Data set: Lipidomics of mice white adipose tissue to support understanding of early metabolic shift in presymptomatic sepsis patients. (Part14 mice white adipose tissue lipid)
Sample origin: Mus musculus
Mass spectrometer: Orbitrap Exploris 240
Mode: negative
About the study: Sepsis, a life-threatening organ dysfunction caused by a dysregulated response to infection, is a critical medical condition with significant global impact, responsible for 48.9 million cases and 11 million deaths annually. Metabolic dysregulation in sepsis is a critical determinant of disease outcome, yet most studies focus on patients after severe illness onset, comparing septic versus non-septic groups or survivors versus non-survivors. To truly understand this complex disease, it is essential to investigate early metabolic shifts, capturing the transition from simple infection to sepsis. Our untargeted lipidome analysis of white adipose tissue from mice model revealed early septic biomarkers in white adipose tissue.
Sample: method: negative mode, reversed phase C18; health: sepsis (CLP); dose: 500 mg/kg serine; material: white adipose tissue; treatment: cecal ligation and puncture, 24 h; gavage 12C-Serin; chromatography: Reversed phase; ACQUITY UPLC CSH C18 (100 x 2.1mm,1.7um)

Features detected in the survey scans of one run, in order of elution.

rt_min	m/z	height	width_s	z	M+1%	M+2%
4.96	934.066	6.8e5	5	1	75	62
4.96	877.114	6.0e5	5	1	74	69
4.96	938.090	5.7e5	6	1	85	95
4.96	806.136	4.2e5	5	1	82	54
4.96	699.094	4.0e5	4	1	59	45
4.96	930.060	4.0e5	6	1	45	58
4.96	871.007	3.2e5	5	1	59	59
4.96	693.494	3.0e5	10	1	46	-
4.96	912.018	3.0e5	5	1	66	-
4.96	869.010	2.5e5	6	1	86	-
4.96	921.005	2.0e5	3	-	-	-
4.96	919.165	1.9e5	5	1	85	49
4.96	965.989	1.8e5	5	1	78	70
4.96	937.014	1.7e5	6	1	79	95
4.96	879.037	1.6e5	7	-	-	-
4.96	717.105	1.4e5	5	-	-	-
4.96	581.050	1.3e5	4	-	-	-
4.97	976.020	2.4e5	5	1	68	35
4.97	653.089	1.7e5	5	1	56	-
4.98	818.066	3.0e5	8	1	62	72
4.98	808.037	2.0e5	8	1	61	110
4.98	828.094	1.3e5	7	1	75	71
4.99	799.140	2.2e5	7	1	53	46
4.99	990.026	1.4e5	5	1	75	80
5.04	920.032	2.2e5	5	-	-	-
5.07	848.058	2.0e5	6	1	76	81
5.07	219.892	1.5e5	18	-	-	-
5.08	858.086	1.6e5	10	1	68	62
5.14	929.968	2.0e5	5	1	63	55
5.14	803.104	1.9e5	7	-	-	-
5.14	768.295	1.8e5	5	1	31	-
5.14	927.971	1.4e5	5	-	-	-
5.14	928.973	1.4e5	5	-	-	-
5.14	937.999	1.3e5	7	1	74	86
5.15	953.122	2.7e5	5	1	87	75
5.15	804.106	1.8e5	5	1	75	-
5.16	654.302	2.2e5	5	1	28	-
5.16	434.309	2.1e5	6	1	25	-
5.16	849.111	1.7e5	6	1	74	55
5.16	229.874	1.7e5	77	-	-	-
